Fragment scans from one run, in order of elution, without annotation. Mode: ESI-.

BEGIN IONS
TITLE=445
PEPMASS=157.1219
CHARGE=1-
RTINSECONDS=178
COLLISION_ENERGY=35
157.1220 999
90.9699 259
113.0593 177
116.0704 46
99.0438 35
86.0598 35
114.0906 34
58.9100 25
END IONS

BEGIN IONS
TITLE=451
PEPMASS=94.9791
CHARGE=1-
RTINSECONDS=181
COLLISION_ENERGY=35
76.9685 999
94.9791 624
END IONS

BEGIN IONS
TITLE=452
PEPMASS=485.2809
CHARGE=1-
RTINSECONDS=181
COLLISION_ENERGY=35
485.2812 999
53.9214 46
311.1662 14
270.2831 10
109.0678 9
END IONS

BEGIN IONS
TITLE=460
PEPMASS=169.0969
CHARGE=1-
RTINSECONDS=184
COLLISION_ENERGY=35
169.0968 999
150.9873 193
71.0122 55
126.0189 45
142.1214 45
126.0907 40
96.9582 40
125.0345 34
END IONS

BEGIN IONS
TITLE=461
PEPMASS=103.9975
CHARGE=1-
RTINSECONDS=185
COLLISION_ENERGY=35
60.0077 999
103.9973 39
77.9077 26
73.9258 24
END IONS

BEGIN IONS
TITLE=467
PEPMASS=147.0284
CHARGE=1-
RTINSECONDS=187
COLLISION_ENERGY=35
147.0284 999
87.0073 473
85.0279 386
71.0127 310
65.0699 275
115.0188 253
74.0327 253
END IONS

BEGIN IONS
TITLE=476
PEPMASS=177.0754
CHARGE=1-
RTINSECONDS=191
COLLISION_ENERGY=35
108.0442 999
134.9722 546
149.0000 430
135.0182 417
87.0074 407
136.0386 379
93.0086 270
53.9155 244
END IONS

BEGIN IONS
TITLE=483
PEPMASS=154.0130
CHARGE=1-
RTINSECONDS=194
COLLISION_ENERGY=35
111.0075 999
97.9996 545
111.0187 443
83.0120 432
111.0794 262
150.8256 238
END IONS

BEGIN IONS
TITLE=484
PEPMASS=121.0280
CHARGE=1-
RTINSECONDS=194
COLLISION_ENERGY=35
121.0281 999
93.0333 88
91.2438 31
94.6683 18
56.5509 14
END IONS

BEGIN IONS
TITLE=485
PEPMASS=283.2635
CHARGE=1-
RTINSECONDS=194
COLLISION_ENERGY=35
283.2635 999
166.0534 12
END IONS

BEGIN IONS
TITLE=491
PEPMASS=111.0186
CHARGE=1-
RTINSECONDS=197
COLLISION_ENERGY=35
111.0186 999
67.0175 49
68.0127 28
100.0565 17
83.0123 14
END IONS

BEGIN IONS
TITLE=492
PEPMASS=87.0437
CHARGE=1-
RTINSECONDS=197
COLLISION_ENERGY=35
87.0437 999
59.0126 22
END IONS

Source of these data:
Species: Mus musculus
Instrument: Thermo Q Exactive Orbitrap
Study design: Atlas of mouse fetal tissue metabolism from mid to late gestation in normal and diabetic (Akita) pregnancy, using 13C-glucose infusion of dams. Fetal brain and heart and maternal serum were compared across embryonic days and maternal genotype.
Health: normal pregnancy (euglycemic)
Treatment: 13C-glucose infusion of dam for 3 hours
Time: embryonic day 10
Genotype: wild type dam
Material: fetal brain
Dataset: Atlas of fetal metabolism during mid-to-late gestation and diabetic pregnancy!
